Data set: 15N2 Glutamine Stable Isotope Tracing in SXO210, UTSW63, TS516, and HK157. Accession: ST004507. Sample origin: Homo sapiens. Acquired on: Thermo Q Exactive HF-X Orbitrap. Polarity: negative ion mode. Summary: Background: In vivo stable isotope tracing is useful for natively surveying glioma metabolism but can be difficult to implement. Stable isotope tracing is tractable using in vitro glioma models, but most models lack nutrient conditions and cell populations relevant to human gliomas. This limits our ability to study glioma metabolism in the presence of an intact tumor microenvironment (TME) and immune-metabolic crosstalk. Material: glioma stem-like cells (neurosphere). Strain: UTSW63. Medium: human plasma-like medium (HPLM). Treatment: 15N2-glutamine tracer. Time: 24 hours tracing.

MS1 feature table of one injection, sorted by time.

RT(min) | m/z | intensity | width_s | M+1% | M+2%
7.79 | 159.984 | 2.6e5 | 6 | - | -
7.79 | 328.962 | 1.6e5 | 8 | - | -
7.79 | 125.976 | 1.6e5 | 6 | - | -
7.79 | 433.974 | 1.6e5 | 7 | - | -
7.79 | 233.924 | 1.3e5 | 5 | - | -
7.79 | 142.051 | 1.3e5 | 24 | - | -
7.79 | 141.020 | 1.2e5 | 9 | - | -
7.79 | 127.999 | 1.2e5 | 35 | - | -
7.79 | 234.921 | 1.2e5 | 8 | - | -
7.79 | 198.958 | 9.7e4 | 10 | - | -
7.79 | 77.585 | 9.6e4 | 8 | - | -
7.79 | 110.036 | 9.4e4 | 45 | - | -
7.81 | 197.940 | 9.0e5 | 9 | - | -
7.81 | 185.029 | 8.2e5 | 5 | - | -
7.81 | 291.083 | 8.2e5 | 5 | - | -
7.81 | 174.964 | 6.8e5 | 7 | - | -
7.81 | 576.030 | 5.2e5 | 8 | 24 | 38
7.81 | 285.989 | 5.2e5 | 8 | - | -
7.81 | 195.051 | 5.0e5 | 8 | - | -
7.81 | 127.051 | 4.7e5 | 6 | - | -
7.81 | 379.135 | 4.3e5 | 5 | - | -
7.81 | 321.966 | 3.8e5 | 6 | - | -
7.81 | 116.972 | 3.8e5 | 14 | - | -
7.81 | 215.026 | 3.7e5 | 7 | - | -
7.81 | 103.066 | 3.6e5 | 6 | - | -
7.81 | 102.019 | 3.6e5 | 26 | - | -
7.81 | 787.116 | 3.5e5 | 6 | - | -
7.81 | 112.999 | 3.0e5 | 35 | - | -
7.81 | 173.967 | 3.0e5 | 5 | - | -
7.81 | 231.018 | 2.8e5 | 8 | - | -
7.81 | 109.019 | 2.8e5 | 5 | - | -
7.81 | 128.048 | 2.7e5 | 5 | - | -
7.81 | 321.049 | 2.7e5 | 7 | - | -
7.81 | 418.000 | 2.5e5 | 6 | - | -
7.81 | 351.976 | 2.5e5 | 5 | - | -
7.81 | 181.038 | 2.4e5 | 6 | - | -
7.81 | 190.035 | 2.3e5 | 5 | - | -
7.81 | 176.961 | 2.2e5 | 6 | - | -
7.81 | 168.836 | 2.1e5 | 21 | - | -
7.81 | 130.049 | 2.0e5 | 10 | - | -
7.81 | 243.029 | 1.9e5 | 9 | - | -
7.81 | 315.041 | 1.9e5 | 15 | - | -
7.81 | 217.048 | 1.7e5 | 9 | - | -
7.81 | 173.056 | 1.6e5 | 9 | - | -
7.81 | 293.176 | 1.6e5 | 11 | - | -
7.81 | 300.891 | 1.5e5 | 7 | - | -
7.81 | 77.631 | 1.3e5 | 7 | - | -
7.81 | 126.030 | 1.2e5 | 11 | - | -
7.81 | 239.924 | 1.1e5 | 10 | - | -
7.81 | 174.953 | 1.1e5 | 15 | - | -
7.81 | 700.075 | 1.1e5 | 8 | - | -
7.81 | 162.982 | 1.1e5 | 14 | - | -
7.83 | 378.097 | 4.0e5 | 6 | - | -
7.83 | 215.090 | 3.1e5 | 9 | - | -
7.83 | 173.082 | 3.0e5 | 5 | - | -
7.83 | 224.830 | 2.7e5 | 8 | - | -
7.83 | 809.098 | 2.2e5 | 6 | - | -
7.83 | 199.937 | 2.2e5 | 10 | - | -
7.83 | 128.037 | 1.2e5 | 8 | - | -
7.85 | 203.067 | 8.2e5 | 10 | - | -
7.85 | 132.954 | 6.9e5 | 5 | - | -
7.85 | 294.052 | 4.4e5 | 6 | - | -
7.85 | 75.009 | 3.8e5 | 13 | - | -
7.85 | 662.102 | 3.6e5 | 9 | - | -
7.85 | 314.057 | 3.5e5 | 5 | - | -
7.85 | 316.054 | 2.4e5 | 5 | - | -
7.85 | 115.040 | 2.4e5 | 98 | - | -
7.85 | 134.047 | 1.4e5 | 14 | - | -
7.85 | 105.019 | 1.1e5 | 16 | - | -
7.85 | 132.946 | 9.1e4 | 38 | - | -
7.85 | 401.130 | 7.3e4 | 6 | - | -
7.86 | 720.060 | 2.4e5 | 9 | - | -
7.86 | 275.054 | 2.1e5 | 8 | - | -
7.86 | 299.965 | 1.7e5 | 6 | - | -
7.86 | 489.172 | 1.3e5 | 5 | - | -
7.86 | 327.119 | 1.0e5 | 5 | - | -
7.86 | 598.012 | 9.5e4 | 6 | - | -
7.86 | 736.034 | 9.3e4 | 6 | - | -
7.86 | 227.201 | 8.3e4 | 27 | - | -
7.86 | 96.976 | 7.9e4 | 7 | - | -
7.86 | 144.992 | 5.5e4 | 7 | - | -
7.86 | 140.035 | 4.6e4 | 7 | - | -
7.88 | 129.032 | 6.8e5 | 8 | - | -
7.88 | 224.021 | 2.0e5 | 55 | - | -
7.88 | 220.988 | 2.0e5 | 7 | - | -
7.88 | 203.020 | 1.4e5 | 7 | - | -
7.88 | 317.101 | 1.2e5 | 5 | - | -
7.88 | 300.748 | 9.0e4 | 3 | - | -
7.88 | 421.157 | 8.9e4 | 7 | - | -
7.88 | 139.007 | 7.7e4 | 6 | - | -
7.88 | 508.078 | 7.1e4 | 7 | - | -
7.88 | 222.985 | 7.1e4 | 6 | - | -
7.88 | 154.965 | 6.7e4 | 14 | - | -
7.88 | 237.061 | 6.4e4 | 9 | - | -
7.88 | 264.970 | 6.3e4 | 6 | - | -
7.88 | 284.775 | 5.6e4 | 5 | - | -
7.88 | 367.052 | 5.2e4 | 9 | - | -
7.88 | 119.010 | 4.7e4 | 9 | - | -
7.90 | 227.016 | 5.2e5 | 8 | - | -
7.90 | 225.019 | 5.1e5 | 8 | - | -
7.90 | 121.031 | 1.7e5 | 31 | - | -
7.90 | 229.013 | 1.4e5 | 9 | - | -
7.90 | 156.998 | 1.3e5 | 19 | - | -
7.90 | 231.098 | 1.1e5 | 13 | - | -
7.90 | 152.883 | 6.8e4 | 7 | - | -
7.90 | 140.071 | 6.8e4 | 8 | - | -
7.90 | 562.035 | 5.3e4 | 6 | - | -
7.92 | 119.947 | 2.3e5 | 7 | - | -
7.92 | 284.267 | 1.5e5 | 39 | - | -
7.92 | 169.038 | 1.1e5 | 8 | - | -
7.92 | 472.102 | 9.1e4 | 7 | - | -
7.92 | 232.033 | 8.0e4 | 7 | - | -
7.92 | 121.944 | 7.4e4 | 7 | - | -
7.92 | 99.020 | 4.2e4 | 14 | - | -
7.92 | 101.042 | 4.1e4 | 9 | - | -
7.92 | 113.061 | 4.0e4 | 10 | - | -
7.92 | 112.051 | 3.9e4 | 6 | - | -
7.94 | 156.990 | 8.1e5 | 90 | 5 | 8
7.94 | 72.993 | 4.7e5 | 19 | - | -
7.94 | 413.028 | 3.0e5 | 8 | - | -
7.94 | 412.031 | 2.3e5 | 8 | - | -
7.94 | 217.003 | 8.4e4 | 21 | - | -
7.94 | 165.013 | 6.8e4 | 17 | - | -
7.94 | 233.924 | 6.4e4 | 5 | - | -
7.94 | 74.962 | 5.9e4 | 9 | - | -
7.94 | 256.991 | 4.0e4 | 9 | - | -
7.96 | 232.924 | 4.3e5 | 8 | - | -
7.96 | 286.912 | 3.1e5 | 8 | - | -
7.96 | 76.970 | 2.6e5 | 23 | - | -
7.96 | 173.957 | 2.1e5 | 10 | - | -
7.96 | 288.909 | 1.0e5 | 8 | - | -
7.96 | 336.898 | 8.8e4 | 7 | - | -
7.96 | 316.879 | 8.1e4 | 6 | - | -
7.96 | 146.966 | 7.5e4 | 8 | - | -
7.96 | 471.105 | 6.5e4 | 5 | - | -
7.96 | 212.928 | 6.5e4 | 8 | - | -
7.96 | 213.049 | 6.0e4 | 6 | - | -
7.96 | 238.910 | 4.1e4 | 5 | - | -
7.98 | 189.005 | 5.0e5 | 6 | - | -
7.98 | 78.959 | 3.1e5 | 6 | - | -
7.98 | 156.001 | 2.0e5 | 50 | - | -
7.98 | 191.002 | 1.8e5 | 6 | - | -
7.98 | 232.979 | 1.5e5 | 14 | - | -
7.98 | 118.969 | 1.1e5 | 15 | - | -
7.98 | 153.028 | 9.4e4 | 7 | - | -
7.98 | 216.023 | 7.9e4 | 5 | - | -
7.98 | 333.971 | 6.1e4 | 10 | - | -
7.98 | 204.978 | 6.0e4 | 6 | - | -
7.98 | 132.923 | 5.5e4 | 14 | - | -
7.98 | 212.078 | 5.3e4 | 17 | - | -
7.98 | 115.015 | 5.2e4 | 18 | - | -
7.98 | 141.048 | 4.9e4 | 10 | - | -
8.00 | 113.035 | 6.5e5 | 7 | - | -
8.00 | 114.019 | 4.5e5 | 7 | - | -
8.00 | 132.043 | 3.9e5 | 7 | - | -
8.00 | 218.035 | 3.9e5 | 3 | - | -
8.00 | 235.953 | 2.0e5 | 8 | - | -
8.00 | 305.011 | 1.1e5 | 5 | - | -
8.00 | 95.025 | 1.0e5 | 8 | - | -
8.00 | 181.009 | 7.5e4 | 6 | - | -
8.00 | 89.026 | 5.4e4 | 14 | - | -
8.00 | 94.998 | 5.3e4 | 16 | - | -
8.00 | 208.990 | 4.8e4 | 7 | - | -
8.00 | 287.911 | 3.9e4 | 6 | - | -
8.02 | 243.029 | 2.4e5 | 7 | - | -
8.02 | 128.010 | 2.3e5 | 27 | - | -
8.02 | 270.101 | 1.9e5 | 400 | - | -
8.02 | 249.055 | 1.8e5 | 8 | - | -
8.02 | 154.928 | 9.6e4 | 8 | - | -
8.02 | 311.109 | 9.4e4 | 6 | - | -
8.02 | 360.011 | 8.5e4 | 3 | - | -
8.02 | 171.066 | 7.2e4 | 32 | - | -
8.02 | 130.087 | 6.2e4 | 10 | - | -
8.02 | 180.944 | 5.3e4 | 5 | - | -
8.04 | 220.032 | 3.1e5 | 9 | - | -
8.04 | 361.007 | 2.5e5 | 9 | - | -
8.04 | 204.988 | 1.3e5 | 7 | - | -
8.04 | 168.975 | 9.8e4 | 17 | - | -
8.04 | 282.033 | 9.0e4 | 6 | - | -
8.04 | 189.077 | 6.6e4 | 11 | - | -
8.04 | 75.022 | 5.8e4 | 6 | - | -
8.04 | 157.006 | 5.5e4 | 18 | - | -
8.04 | 140.986 | 5.4e4 | 11 | - | -
8.04 | 239.077 | 5.2e4 | 18 | - | -
8.06 | 122.985 | 9.1e5 | 8 | - | -
8.06 | 257.090 | 2.6e5 | 6 | - | -
8.06 | 152.011 | 2.3e5 | 8 | - | -
8.06 | 305.044 | 2.3e5 | 17 | - | -
8.06 | 367.105 | 2.0e5 | 7 | - | -
8.06 | 280.035 | 1.0e5 | 6 | - | -
8.06 | 158.970 | 9.2e4 | 10 | - | -
8.06 | 246.020 | 8.3e4 | 6 | - | -
8.06 | 608.212 | 7.7e4 | 5 | - | -
8.06 | 278.046 | 7.1e4 | 5 | - | -
8.06 | 204.070 | 6.0e4 | 13 | - | -
8.06 | 110.025 | 6.0e4 | 9 | - | -
8.06 | 324.083 | 5.8e4 | 6 | - | -
8.06 | 211.965 | 5.4e4 | 11 | - | -
8.06 | 212.079 | 5.2e4 | 8 | - | -
8.06 | 133.004 | 4.9e4 | 6 | - | -
8.06 | 90.028 | 4.1e4 | 17 | - | -
8.08 | 306.173 | 7.3e5 | 3 | - | -
8.08 | 305.975 | 6.4e5 | 9 | 13 | -
8.08 | 154.025 | 6.2e5 | 13 | - | -
8.08 | 244.059 | 6.0e5 | 9 | - | -
8.08 | 95.962 | 1.9e5 | 7 | - | -
8.08 | 397.114 | 1.8e5 | 7 | - | -
8.08 | 260.088 | 1.2e5 | 8 | - | -
8.08 | 112.985 | 1.0e5 | 44 | - | -
8.08 | 169.098 | 5.7e4 | 8 | - | -
8.08 | 225.005 | 5.5e4 | 9 | - | -
8.08 | 188.009 | 4.2e4 | 9 | - | -
8.09 | 273.086 | 9.2e5 | 8 | 12 | -
8.09 | 143.046 | 2.7e5 | 9 | - | -
8.09 | 178.972 | 2.4e5 | 9 | - | -
8.09 | 160.007 | 2.3e5 | 9 | - | -
8.09 | 664.117 | 1.6e5 | 9 | - | -
8.09 | 140.012 | 1.5e5 | 8 | - | -
8.09 | 425.145 | 1.5e5 | 6 | - | -
8.09 | 122.024 | 1.3e5 | 30 | - | -
8.09 | 511.124 | 1.2e5 | 10 | - | -
8.09 | 242.985 | 1.0e5 | 140 | - | -
8.09 | 228.064 | 9.9e4 | 9 | - | -
8.09 | 151.061 | 9.6e4 | 21 | - | -
8.09 | 251.032 | 7.3e4 | 11 | - | -
8.09 | 153.066 | 6.6e4 | 9 | - | -
8.09 | 112.040 | 5.4e4 | 11 | - | -
8.11 | 288.066 | 5.7e5 | 9 | - | -
8.11 | 254.078 | 5.1e5 | 9 | - | -
8.11 | 210.088 | 3.3e5 | 8 | - | -
8.11 | 228.099 | 3.0e5 | 8 | - | -
8.11 | 76.520 | 2.2e5 | 9 | - | -
8.11 | 177.034 | 1.5e5 | 8 | - | -
8.11 | 289.063 | 1.4e5 | 9 | - | -
8.11 | 296.051 | 1.3e5 | 7 | - | -
8.11 | 76.521 | 1.2e5 | 10 | - | -
8.11 | 114.936 | 1.1e5 | 82 | - | -
8.11 | 350.040 | 1.1e5 | 10 | - | -
8.11 | 129.092 | 1.1e5 | 72 | - | -
8.11 | 179.046 | 1.1e5 | 6 | - | -
8.11 | 489.142 | 1.0e5 | 5 | - | -
8.11 | 72.009 | 9.9e4 | 6 | - | -
8.11 | 149.994 | 9.5e4 | 10 | - | -
8.11 | 185.056 | 7.8e4 | 14 | - | -
8.11 | 76.769 | 7.2e4 | 8 | - | -
8.11 | 261.036 | 5.3e4 | 15 | - | -
8.11 | 103.040 | 5.2e4 | 19 | - | -
8.11 | 118.951 | 4.9e4 | 15 | - | -
8.13 | 245.078 | 7.1e5 | 7 | 16 | -
8.13 | 224.827 | 1.8e5 | 9 | - | -
8.13 | 521.132 | 1.6e5 | 6 | - | -
8.13 | 255.075 | 1.6e5 | 7 | - | -
8.13 | 214.042 | 1.5e5 | 6 | - | -
8.13 | 635.142 | 1.4e5 | 7 | - | -
8.13 | 246.075 | 1.2e5 | 5 | - | -
8.13 | 529.117 | 1.1e5 | 6 | - | -
8.13 | 403.555 | 1.1e5 | 13 | - | -
8.13 | 346.055 | 1.0e5 | 9 | - | -
8.13 | 236.030 | 1.0e5 | 5 | - | -
8.13 | 636.140 | 9.8e4 | 5 | - | -
8.13 | 141.020 | 8.6e4 | 10 | - | -
8.13 | 386.017 | 8.3e4 | 10 | - | -
8.13 | 284.098 | 7.7e4 | 7 | - | -
8.13 | 96.977 | 7.3e4 | 31 | - | -
8.13 | 287.101 | 6.3e4 | 5 | - | -
8.13 | 651.117 | 6.1e4 | 6 | - | -
8.13 | 94.963 | 4.5e4 | 15 | - | -
8.15 | 329.055 | 7.0e5 | 11 | - | -
8.15 | 103.053 | 5.3e5 | 3 | - | -
8.15 | 195.051 | 3.5e5 | 13 | - | -
8.15 | 345.029 | 3.2e5 | 10 | 29 | -
8.15 | 157.123 | 2.5e5 | 406 | - | -
8.15 | 366.014 | 1.5e5 | 7 | - | -
8.15 | 410.050 | 1.1e5 | 9 | - | -
8.15 | 401.991 | 1.0e5 | 8 | - | -
8.15 | 95.976 | 9.8e4 | 11 | - | -
8.15 | 197.056 | 6.1e4 | 11 | - | -
8.15 | 73.970 | 6.0e4 | 27 | - | -
8.17 | 147.045 | 3.2e5 | 9 | - | -
8.17 | 181.015 | 2.6e5 | 76 | - | -
8.17 | 138.982 | 2.5e5 | 9 | - | -
8.17 | 170.012 | 1.9e5 | 25 | - | -
8.17 | 657.124 | 1.1e5 | 6 | - | -
8.17 | 95.980 | 1.1e5 | 10 | - | -
8.17 | 169.020 | 7.8e4 | 10 | - | -
8.17 | 351.094 | 7.3e4 | 5 | - | -
8.17 | 154.966 | 6.0e4 | 16 | - | -
8.19 | 174.088 | 8.5e5 | 10 | - | -
8.19 | 131.082 | 7.4e5 | 8 | - | -
8.19 | 129.019 | 3.1e5 | 11 | - | -
8.19 | 497.093 | 2.7e5 | 7 | - | -
8.19 | 146.054 | 2.4e5 | 5 | - | -
8.19 | 513.067 | 2.2e5 | 8 | - | -
8.19 | 383.083 | 2.0e5 | 6 | - | -
8.19 | 498.090 | 1.2e5 | 8 | - | -
8.19 | 329.112 | 1.2e5 | 7 | - | -
8.19 | 519.075 | 1.1e5 | 8 | - | -
8.19 | 300.891 | 9.9e4 | 16 | - | -
8.19 | 213.018 | 9.6e4 | 28 | - | -
8.21 | 250.019 | 3.3e5 | 8 | - | -
8.21 | 343.091 | 2.3e5 | 8 | - | -
8.21 | 152.002 | 1.9e5 | 7 | - | -
8.21 | 205.001 | 1.2e5 | 9 | - | -
8.21 | 488.162 | 1.2e5 | 7 | - | -
8.21 | 142.004 | 1.1e5 | 19 | - | -
8.21 | 157.062 | 9.2e4 | 16 | - | -
8.21 | 93.009 | 7.7e4 | 18 | - | -
8.21 | 307.114 | 7.6e4 | 13 | - | -
8.21 | 77.632 | 6.6e4 | 15 | - | -
8.23 | 332.052 | 6.5e5 | 6 | - | -
8.23 | 184.001 | 5.4e5 | 9 | - | -
8.23 | 369.010 | 3.4e5 | 6 | - | -
8.23 | 224.828 | 3.1e5 | 8 | - | -
8.23 | 291.083 | 1.6e5 | 6 | - | -
8.23 | 535.049 | 1.5e5 | 9 | - | -
8.23 | 184.998 | 1.1e5 | 9 | - | -
8.23 | 560.027 | 9.5e4 | 7 | - | -
8.23 | 249.023 | 8.4e4 | 7 | - | -
8.23 | 159.066 | 8.3e4 | 22 | - | -
8.23 | 343.123 | 8.1e4 | 7 | - | -
8.23 | 219.978 | 7.0e4 | 9 | - | -
8.23 | 77.587 | 6.5e4 | 13 | - | -
8.23 | 225.018 | 5.7e4 | 14 | - | -
8.23 | 77.609 | 4.4e4 | 13 | - | -
8.25 | 375.018 | 7.5e5 | 7 | 12 | -
8.25 | 338.060 | 7.2e5 | 6 | - | -
8.25 | 359.045 | 6.6e5 | 6 | 9 | -
8.25 | 354.034 | 4.2e5 | 7 | - | -
8.25 | 360.042 | 3.1e5 | 7 | - | -
8.25 | 100.040 | 1.8e5 | 9 | - | -
8.25 | 136.991 | 1.4e5 | 19 | - | -
8.25 | 206.001 | 1.4e5 | 10 | - | -
8.25 | 163.061 | 1.4e5 | 40 | - | -
8.25 | 142.051 | 1.4e5 | 11 | - | -
8.25 | 327.997 | 1.3e5 | 8 | - | -
8.25 | 143.035 | 1.1e5 | 31 | - | -
8.25 | 109.040 | 6.0e4 | 31 | - | -
8.27 | 376.015 | 4.5e5 | 7 | - | -
8.27 | 128.037 | 4.5e5 | 9 | - | -
8.27 | 334.125 | 3.6e5 | 8 | - | -
8.27 | 390.992 | 3.4e5 | 7 | - | -
8.27 | 228.049 | 2.7e5 | 8 | - | -
8.27 | 169.056 | 1.8e5 | 33 | - | -
8.27 | 391.989 | 1.6e5 | 7 | - | -
8.27 | 241.960 | 1.3e5 | 10 | - | -
8.27 | 285.034 | 1.3e5 | 9 | - | -
8.27 | 544.053 | 1.1e5 | 6 | - | -
8.27 | 299.965 | 1.1e5 | 3 | - | -
8.27 | 251.016 | 8.3e4 | 6 | - | -
8.27 | 248.973 | 7.8e4 | 14 | - | -
8.27 | 175.061 | 5.3e4 | 20 | - | -
8.27 | 341.109 | 4.5e4 | 19 | - | -
8.28 | 204.004 | 3.6e5 | 10 | - | -
8.28 | 231.023 | 2.5e5 | 9 | - | -
8.28 | 266.004 | 2.0e5 | 7 | - | -
8.28 | 224.829 | 1.7e5 | 6 | - | -
8.28 | 225.986 | 1.5e5 | 7 | - | -
8.28 | 320.011 | 1.3e5 | 10 | - | -
8.28 | 296.038 | 9.1e4 | 6 | - | -
8.28 | 219.062 | 8.8e4 | 6 | - | -
8.28 | 244.022 | 8.5e4 | 8 | - | -
8.28 | 285.989 | 6.8e4 | 10 | - | -
8.28 | 119.011 | 5.9e4 | 97 | - | -
8.28 | 95.025 | 5.8e4 | 13 | - | -
8.28 | 304.115 | 5.8e4 | 8 | - | -
8.28 | 321.087 | 5.3e4 | 7 | - | -
8.28 | 119.059 | 5.2e4 | 36 | - | -
8.30 | 301.065 | 4.7e5 | 5 | - | -
8.30 | 250.031 | 2.3e5 | 10 | - | -
8.30 | 302.062 | 1.7e5 | 6 | - | -
8.30 | 160.061 | 1.3e5 | 6 | - | -
8.30 | 167.994 | 8.1e4 | 13 | - | -
8.30 | 339.021 | 4.7e4 | 6 | - | -
8.32 | 115.003 | 4.8e5 | 5 | - | -
8.32 | 487.100 | 1.4e5 | 10 | - | -
8.32 | 132.033 | 1.4e5 | 8 | - | -
8.32 | 132.037 | 6.6e4 | 6 | - | -
8.32 | 96.009 | 6.3e4 | 20 | - | -
8.32 | 110.024 | 5.2e4 | 96 | - | -
8.32 | 126.002 | 4.9e4 | 10 | - | -
8.32 | 350.040 | 3.9e4 | 12 | - | -
8.34 | 89.037 | 5.8e5 | 7 | - | -
8.34 | 267.072 | 3.3e5 | 9 | - | -
8.34 | 488.096 | 1.8e5 | 6 | - | -
8.34 | 271.018 | 7.7e4 | 8 | - | -
8.34 | 112.004 | 4.9e4 | 12 | - | -
8.36 | 287.049 | 7.7e5 | 6 | - | -
8.36 | 154.012 | 5.9e5 | 6 | - | -
8.36 | 429.058 | 5.0e5 | 8 | - | -
8.36 | 428.026 | 4.1e5 | 8 | - | -
8.36 | 430.054 | 3.9e5 | 8 | - | -
8.36 | 288.046 | 3.7e5 | 6 | - | -
8.36 | 429.023 | 3.4e5 | 9 | - | -
8.36 | 114.019 | 2.8e5 | 10 | - | -
8.36 | 251.989 | 1.9e5 | 6 | - | -
8.36 | 236.015 | 1.9e5 | 7 | - | -
8.36 | 189.989 | 1.5e5 | 8 | - | -
8.36 | 251.070 | 1.4e5 | 8 | - | -
8.36 | 303.023 | 1.2e5 | 5 | - | -
8.36 | 346.987 | 8.3e4 | 6 | - | -
